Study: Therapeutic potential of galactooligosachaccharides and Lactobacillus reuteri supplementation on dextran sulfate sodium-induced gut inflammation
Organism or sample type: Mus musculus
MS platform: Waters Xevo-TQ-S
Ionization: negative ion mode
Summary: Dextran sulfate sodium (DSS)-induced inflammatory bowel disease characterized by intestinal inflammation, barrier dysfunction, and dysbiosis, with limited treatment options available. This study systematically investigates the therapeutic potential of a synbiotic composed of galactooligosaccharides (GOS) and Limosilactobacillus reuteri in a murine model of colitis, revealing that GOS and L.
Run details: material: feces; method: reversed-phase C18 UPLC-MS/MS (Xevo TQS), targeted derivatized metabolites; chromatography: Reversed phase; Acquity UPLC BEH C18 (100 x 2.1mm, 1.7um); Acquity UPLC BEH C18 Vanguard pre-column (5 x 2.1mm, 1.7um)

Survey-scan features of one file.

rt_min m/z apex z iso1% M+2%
5.88 417.000 1.7e6 - - -
5.90 387.000 1.3e8 - - -
5.90 391.000 1.6e6 - - -
5.92 399.000 1.0e5 - - -
5.93 429.000 4.5e4 - - -
6.04 417.000 4.6e3 - - -
6.07 391.000 1.1e3 - - -
6.14 391.000 4.8e2 - - -
6.24 391.000 1.0e3 - - -
6.24 399.000 9.7e1 - - -
